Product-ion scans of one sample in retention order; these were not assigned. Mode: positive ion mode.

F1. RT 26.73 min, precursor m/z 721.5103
strong (>30%): 703.6634 702.7092 663.6583 661.6833 397.4255 184.0167
medium (5-30%): 704.6650 653.4045 639.6611 597.7090 581.8112 364.2814 342.3598 185.0646

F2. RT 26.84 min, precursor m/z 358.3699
strong (>30%): 358.3657 340.3463 339.4150
medium (5-30%): 341.3375 297.2601 286.3416 88.0625
weak (<5%): 315.2585 298.1274 258.2594 209.2570 208.0484 151.1131 106.1426

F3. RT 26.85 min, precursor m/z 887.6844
strong (>30%): 857.8339 856.8658 854.8481 702.7454
medium (5-30%): 871.8700 855.8594 826.8708

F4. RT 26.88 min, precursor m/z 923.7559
strong (>30%): 864.7169 863.7617 671.6724 667.5026 641.6169 595.5481
medium (5-30%): 906.8804 905.6873 865.7577 695.5864 637.6932 579.6503 399.4002 341.3613

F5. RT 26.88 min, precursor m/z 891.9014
strong (>30%): 605.6017 341.3545
medium (5-30%): 338.3076 268.3016
weak (<5%): 891.9014

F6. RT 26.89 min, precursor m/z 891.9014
strong (>30%): 606.2588 605.6194
medium (5-30%): 268.3052
weak (<5%): 873.9920 338.3121

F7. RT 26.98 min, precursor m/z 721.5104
strong (>30%): 703.6723 702.7457 661.6613 660.9464 397.2991 183.9984
medium (5-30%): 663.4543 639.6467 597.5568 595.4120 580.9718 577.6445 352.3100 339.3546

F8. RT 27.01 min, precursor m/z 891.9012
strong (>30%): 605.6019 341.3546
medium (5-30%): 338.3077 268.3017
weak (<5%): 891.9026

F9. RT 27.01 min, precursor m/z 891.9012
strong (>30%): 606.1831 605.5536 341.6531
weak (<5%): 268.2923

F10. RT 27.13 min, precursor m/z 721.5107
strong (>30%): 703.5463 702.6601 663.6379 663.0154 661.4391 639.6168 638.9061 636.3211 597.5273 464.3940 365.2869 364.0586 340.3658 184.0461

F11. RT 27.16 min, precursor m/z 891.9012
strong (>30%): 605.6022 341.3548
medium (5-30%): 338.3079 268.3018
weak (<5%): 891.9019

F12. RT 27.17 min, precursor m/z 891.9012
strong (>30%): 606.3062 605.6790
medium (5-30%): 268.3287

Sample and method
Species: Homo sapiens
Mass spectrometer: LTQ Orbitrap Velos
Study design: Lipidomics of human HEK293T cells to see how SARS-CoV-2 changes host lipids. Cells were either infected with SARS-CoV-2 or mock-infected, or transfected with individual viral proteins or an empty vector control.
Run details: strain: HEK293T; material: cells; time: 48 h; treatment: viral protein NSP5 plasmid
Project: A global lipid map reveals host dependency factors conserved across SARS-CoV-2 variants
